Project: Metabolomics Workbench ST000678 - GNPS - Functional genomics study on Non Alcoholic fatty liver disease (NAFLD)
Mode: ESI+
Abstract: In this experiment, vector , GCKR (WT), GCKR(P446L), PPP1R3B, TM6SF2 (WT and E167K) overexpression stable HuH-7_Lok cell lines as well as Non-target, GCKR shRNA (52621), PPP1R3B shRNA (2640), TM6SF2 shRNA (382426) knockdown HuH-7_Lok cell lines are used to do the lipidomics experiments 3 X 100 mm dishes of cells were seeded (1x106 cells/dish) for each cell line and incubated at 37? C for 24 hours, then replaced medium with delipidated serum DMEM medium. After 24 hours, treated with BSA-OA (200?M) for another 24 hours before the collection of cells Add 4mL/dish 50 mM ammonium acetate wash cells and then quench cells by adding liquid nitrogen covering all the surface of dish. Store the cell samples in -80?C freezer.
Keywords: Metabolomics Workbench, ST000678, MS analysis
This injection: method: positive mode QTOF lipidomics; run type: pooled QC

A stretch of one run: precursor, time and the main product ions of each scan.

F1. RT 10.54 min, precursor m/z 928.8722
205.1945(3.63);271.2418(6.48);272.2453(6.18);289.2530(8.93);290.2563(8.84);339.2898(12.93);340.2931(13.44);341.2951(5.12);577.5132(3.18);602.5231(4.07);603.5358(45.27);604.5384(100.00);605.5418(98.82);627.5351(18.71);628.5393(56.26);629.5429(63.87);630.5536(4.66);631.5573(5.59);657.5716(3.32);893.7873(10.42);911.7992(45.35);925.8593(4.28)

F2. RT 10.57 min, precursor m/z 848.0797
523.4658(12.69);547.4714(19.46);548.4780(58.45);549.4805(52.02);550.4741(37.67);551.5062(32.56);565.4902(6.60);565.5214(19.79);575.4935(26.61);575.5195(6.65);576.5016(73.25);577.5164(100.00);577.5546(6.66);591.5489(60.73);603.5156(20.44);603.5399(20.44);604.5406(13.64)

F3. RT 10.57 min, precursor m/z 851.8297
549.4892(5.71);550.4920(11.11);551.5048(36.83);552.5089(63.95);577.5204(52.98);578.5243(100.00);579.5323(3.71);580.5413(7.13);606.5562(5.63)

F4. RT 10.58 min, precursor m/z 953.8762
271.2419(4.28);289.2535(5.31);339.2914(10.16);340.2940(6.07);365.3063(4.22);575.5034(5.80);576.5057(8.81);577.5184(6.30);578.5214(9.41);601.5217(4.76);602.5226(9.97);603.5337(10.48);604.5358(19.81);627.5350(19.49);628.5389(35.48);629.5513(55.65);630.5557(100.00);631.5650(3.16);632.5668(5.41);653.5514(25.58);654.5547(56.40);655.5629(6.89);656.5696(15.30);680.5668(5.83);682.5889(6.74);918.7988(9.05);936.8116(76.41);950.7988(4.25)

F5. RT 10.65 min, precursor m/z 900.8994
271.2423(4.73);289.2524(6.13);313.2739(4.93);339.2893(7.93);575.5022(11.59);577.5192(100.00);601.5201(85.41);603.5349(54.06);627.5338(25.54);629.5524(10.62);631.5654(6.20);865.7648(4.33);883.7705(22.38)

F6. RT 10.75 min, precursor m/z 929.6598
205.1962(5.58);271.2436(9.51);272.2470(4.66);289.2548(13.97);290.2582(7.36);339.2917(10.78);340.2949(6.98);341.3068(7.98);577.5220(16.15);578.5256(24.33);601.5211(6.51);602.5260(11.60);603.5381(29.69);604.5416(48.74);605.5525(74.37);606.5553(100.00);627.5377(23.03);628.5419(42.47);629.5531(56.86);630.5561(84.05);631.5689(4.68);632.5724(9.33);655.5682(12.01);656.5732(26.52);660.6044(7.64);894.8019(13.46);912.8123(53.08);926.8698(6.62)

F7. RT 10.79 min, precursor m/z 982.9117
325.2900(3.02);326.2921(4.09);339.2892(7.50);340.2919(8.18);343.2984(6.02);344.3023(5.86);603.5339(22.21);604.5380(56.80);605.5437(51.27);629.5449(8.91);630.5550(13.87);631.5560(19.20);655.5624(7.94);656.5687(16.66);657.5746(20.42);658.5836(10.39);659.5876(9.70);681.5813(16.68);682.5850(55.85);683.5883(72.39);947.8394(8.13);965.8454(100.00);979.7352(3.97)

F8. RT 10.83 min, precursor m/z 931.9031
265.2526(5.67);339.2898(3.98);575.5037(3.15);576.5077(5.68);577.5193(6.02);578.5225(11.96);603.5323(58.89);604.5365(74.12);605.5531(15.70);606.5495(18.13);629.5509(6.81);630.5543(14.97);631.5632(75.63);632.5671(100.00);633.6144(4.65);634.2213(5.20);634.5933(8.22);657.5822(5.44);658.5851(13.95);659.5984(3.02);660.6003(8.35);896.8154(4.55);914.8232(42.26);928.8762(7.84)

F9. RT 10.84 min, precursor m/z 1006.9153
317.2834(3.47);325.2899(3.39);339.2896(11.63);343.2986(6.39);365.3049(3.27);601.5195(5.10);603.5327(12.96);627.5368(12.04);629.5500(63.55);631.5652(21.64);633.5630(3.17);653.5505(3.55);655.5660(59.75);657.5748(7.64);679.5652(13.39);681.5816(41.45);683.5966(35.25);685.6111(3.94);707.5972(80.44);709.6139(7.82);733.6083(3.35);971.8413(11.08);989.8559(100.00);1003.6622(5.38)

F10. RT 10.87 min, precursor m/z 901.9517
339.2921(4.81);575.5013(4.98);576.5062(7.43);577.5193(17.07);578.5247(26.55);591.5408(3.22);601.5201(33.86);602.5214(70.14);603.5338(100.00);604.5378(42.33);619.5640(11.89);627.5295(3.35);628.5440(7.97);629.5515(5.47);630.5579(8.07);631.5594(4.62);884.7814(16.65)

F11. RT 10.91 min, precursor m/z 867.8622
566.5236(3.29);579.5344(68.41);580.5379(100.00)

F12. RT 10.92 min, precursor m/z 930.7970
265.2536(3.27);339.2913(3.25);575.5042(5.27);577.5197(7.70);579.5356(18.11);601.5197(5.44);603.5345(72.43);605.5499(43.63);607.5623(4.11);629.5513(43.26);631.5657(100.00);633.5837(12.98);657.5828(20.47);659.5994(9.10);895.8109(4.55);913.8234(24.35);927.8732(3.45)

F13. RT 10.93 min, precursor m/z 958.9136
317.2842(6.63);318.2883(6.57);578.5213(9.90);579.5237(8.64);602.5239(7.89);603.5322(13.90);604.5388(23.49);605.5468(40.60);606.5548(59.86);607.5580(55.95);629.5502(13.08);630.5549(39.21);631.5603(51.19);632.5710(41.57);633.5737(44.83);655.5667(11.42);656.5699(42.00);657.5763(68.76);658.5865(83.33);659.5892(100.00);660.6016(12.38);661.6048(15.75);684.6027(14.44);685.6039(21.35);687.6171(6.19);923.8372(20.07);941.8452(86.14);955.8012(7.59)

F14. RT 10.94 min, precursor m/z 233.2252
79.0518(4.74);79.0593(4.74);113.9518(18.49);134.0059(9.25);135.1094(24.78);149.1374(13.01);172.9878(38.06);215.9852(22.66);233.2239(100.00)

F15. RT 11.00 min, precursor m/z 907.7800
524.4760(3.31);551.5045(8.56);552.5067(12.72);577.5191(25.18);578.5220(39.84);579.5339(23.74);580.5369(38.26);605.5485(72.33);606.5524(100.00);607.5649(48.76);608.5673(73.30);633.5808(35.77);634.5839(64.44);662.6160(6.42);890.8238(6.87);904.9528(4.00)

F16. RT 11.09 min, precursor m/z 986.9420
576.5070(5.64);577.5111(6.36);601.5169(5.31);602.5240(15.00);603.5311(26.29);604.5391(39.29);605.5432(35.59);606.5514(6.20);629.5503(8.83);630.5563(25.84);631.5605(29.55);632.5706(14.42);633.5732(14.85);657.5824(6.05);658.5865(19.37);659.5930(28.21);660.6019(33.25);661.6049(35.00);685.6130(30.56);686.6172(85.38);687.6205(100.00);688.6337(18.29);689.6361(22.31);713.6398(9.23);714.6472(7.52);715.6508(11.27);951.8673(9.70);969.8772(54.29)

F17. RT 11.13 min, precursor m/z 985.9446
601.5200(22.94);602.5234(34.06);603.5342(16.26);604.5388(24.86);605.5500(9.68);606.5542(14.11);629.5511(19.78);630.5544(34.08);632.5703(12.04);633.5820(12.60);634.5864(20.67);656.5715(8.88);657.5829(10.62);658.5866(21.59);659.5988(24.31);660.6017(47.91);662.6156(7.57);683.5989(8.93);684.6001(19.93);685.6136(51.30);686.6163(100.00);687.6301(26.32);688.6326(60.43);712.6331(15.96);713.6451(7.42);714.6465(18.95);950.8649(12.49);968.8741(63.94)

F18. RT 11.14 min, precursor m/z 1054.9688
59.0629(0.55);88.1138(5.81);281.0560(0.72);355.0705(1.53);356.0681(0.55);429.0989(0.51);430.0883(0.56);503.1055(0.76);504.1135(0.63);674.6191(0.95);686.6195(0.51);994.7913(0.79);994.8832(0.75);1037.9293(0.62);1051.5873(0.93);1054.9575(100.00)

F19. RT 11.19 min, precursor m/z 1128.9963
235.2068(4.86);313.2739(5.18);339.2925(8.10);355.0779(9.78);356.0740(6.01);430.0750(3.68);503.1148(4.98);547.4673(18.95);547.4958(5.84);549.4855(22.07);573.4850(76.84);575.5039(43.94);577.5190(85.53);599.5062(4.84);601.5165(23.31);603.5344(100.00);627.5412(4.55);829.7251(83.74);829.7951(4.65);837.7479(5.55);846.7304(4.99);855.7426(80.15);857.7651(13.55);872.7866(4.17);883.7664(5.40);1043.8846(11.60);1068.9008(3.96);1111.9805(3.70)

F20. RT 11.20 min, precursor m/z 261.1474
98.9744(100.00);159.0002(27.31);160.0085(13.70);201.0291(7.68);205.1909(7.76)

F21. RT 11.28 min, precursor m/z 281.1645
122.0355(3.45);149.0226(56.49);150.0261(83.84);151.0276(100.00);206.0886(8.08);207.0917(16.83);281.1645(20.01)

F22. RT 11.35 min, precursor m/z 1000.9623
589.5183(15.06);591.5337(5.86);603.5335(55.97);617.5494(14.91);631.5658(4.95);673.6124(8.24);675.6250(3.46);687.6277(14.86);701.6426(100.00);713.6431(7.06);715.6590(15.80);729.6723(3.38);983.9012(12.86)

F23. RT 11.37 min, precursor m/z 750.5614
88.1129(3.14);369.3521(55.40);370.3545(100.00);371.3571(55.40);733.6787(4.21);750.5595(51.02)

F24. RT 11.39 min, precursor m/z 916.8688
296.3289(3.37);575.5028(39.83);577.5207(3.96);589.5228(3.18);591.5346(7.05);593.5884(5.41);603.5343(100.00);617.5472(37.09);629.5507(6.10);631.5675(3.93);647.6341(5.23);899.7914(4.33);899.8411(3.40)

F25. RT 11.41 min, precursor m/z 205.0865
119.9822(4.46);121.0282(7.48);122.9415(4.43);149.0221(100.00);163.9704(16.13);169.9672(6.04);187.9994(3.96)

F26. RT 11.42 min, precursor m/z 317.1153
86.0950(3.42);88.1123(2.60);240.1176(4.29);256.9637(19.23);257.1427(4.44);257.2717(4.44);282.2487(7.75);317.1155(100.00)

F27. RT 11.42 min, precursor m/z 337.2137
59.0629(100.00);236.1862(3.58);254.1548(10.84);337.2150(68.55)

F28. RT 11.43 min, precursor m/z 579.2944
301.1414(100.00);579.2928(14.84)

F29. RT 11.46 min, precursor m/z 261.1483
88.1121(34.75);98.9747(100.00);99.9759(37.03);137.1262(10.84);142.0335(11.03);158.9964(35.01);159.0196(35.01);160.0027(46.85);160.0410(11.71);201.0627(39.39)

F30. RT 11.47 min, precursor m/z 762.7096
184.0717(11.48);287.2776(4.94);301.2914(12.18);369.3509(96.73);381.3509(7.08);383.3651(83.69);745.6877(14.84);762.7137(100.00)

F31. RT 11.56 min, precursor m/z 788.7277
149.1339(4.20);161.1363(4.65);184.0722(71.80);185.0809(4.71);257.2282(5.03);271.2457(3.45);301.2821(5.45);369.3521(100.00);381.3522(6.13);383.3647(46.96);603.5278(5.14);647.5280(7.10);771.6852(3.39);771.7162(21.86);788.7248(49.11)

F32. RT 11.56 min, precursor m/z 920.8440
365.3200(2.91);367.3398(3.42);369.3503(8.70);577.5151(2.79);578.5073(3.37);578.5375(2.60);579.5175(6.25);621.5582(69.34);623.5753(13.39);647.5731(9.69);647.6055(2.86);649.5951(12.05);903.8546(2.89);920.8412(100.00)

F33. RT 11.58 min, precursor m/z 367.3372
88.1129(100.00);89.1162(33.89);322.3079(3.59);367.3321(18.99)

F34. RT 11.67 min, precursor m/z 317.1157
88.1109(6.48);89.1215(1.93);102.0957(4.13);216.0810(2.25);219.2149(0.76);256.9631(4.10);300.2613(4.43);317.1167(100.00)

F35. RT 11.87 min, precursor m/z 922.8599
367.3346(3.30);369.3503(3.80);621.5620(7.03);623.5754(91.16);649.5866(48.85);922.8565(100.00)

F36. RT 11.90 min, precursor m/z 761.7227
184.0732(19.17);185.0760(3.35);203.1791(0.93);259.2431(0.77);273.2599(1.00);287.2771(1.13);367.3367(4.67);369.3516(13.01);473.4320(4.40);593.5357(0.74);609.5686(0.84);635.5649(1.03);761.7151(100.00)

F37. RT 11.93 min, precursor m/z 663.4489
383.1439(3.07);385.1877(1.23);439.1978(7.26);439.2185(2.13);495.2597(23.44);495.2883(5.42);551.3090(6.95);551.3282(18.38);559.2052(0.99);607.3912(28.71);663.4578(100.00)

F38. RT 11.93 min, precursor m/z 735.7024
147.1196(0.77);175.1474(0.94);179.1790(0.88);184.0686(1.91);193.1960(0.88);243.2091(0.91);273.2606(0.79);275.2747(0.71);287.2706(1.97);301.2912(1.47);313.2924(0.89);349.3476(1.63);367.3571(3.50);369.3521(23.75);447.4223(4.43);459.4240(1.08);461.4369(0.84);513.4796(0.80);515.4869(0.98);527.4929(0.93);595.5356(1.05);623.5603(1.33);735.7032(100.00)

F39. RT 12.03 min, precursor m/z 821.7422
339.2934(0.77);474.3407(2.46);521.4538(10.52);522.4596(13.55);523.4819(1.39);524.4865(2.95);547.4725(4.80);548.4728(6.92);549.4901(7.91);550.4922(19.02);552.4941(2.66);575.5070(3.46);576.5071(8.27);577.5234(1.34);578.4976(1.46);578.5236(0.84);578.5416(1.26);603.5285(2.91);604.5329(5.09);734.5791(0.99);744.6041(1.76);744.6260(2.99);744.6724(1.14);762.6417(1.54);786.6632(3.51);804.6696(1.82);804.7208(1.33);821.7406(100.00)

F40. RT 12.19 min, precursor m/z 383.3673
95.0865(1.95);123.1169(1.52);147.1169(1.94);149.1322(1.96);161.1324(1.70);163.1473(1.76);175.1473(2.30);189.1630(2.93);229.1937(2.04);259.2406(1.56);271.2422(1.64);287.2736(3.67);301.1399(50.20);301.2880(13.62);313.2903(5.86);383.3664(100.00)

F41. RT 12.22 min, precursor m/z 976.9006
621.5599(8.85);623.5747(4.54);649.5898(64.79);651.6042(4.35);677.6241(24.94);976.9047(100.00)

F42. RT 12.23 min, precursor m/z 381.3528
60.0825(3.36);102.1280(100.00);103.1310(38.89);299.2740(8.92);311.2717(5.41);381.3534(51.07)

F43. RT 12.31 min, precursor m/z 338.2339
59.0621(100.00);60.0642(16.10);60.0841(27.42);135.1172(3.32);149.0270(9.20);153.0274(3.53);180.0782(3.83);212.1404(5.54);237.8955(5.87);254.1855(7.58);255.1765(3.04);279.1712(12.71);296.1895(3.27);321.3199(3.41)
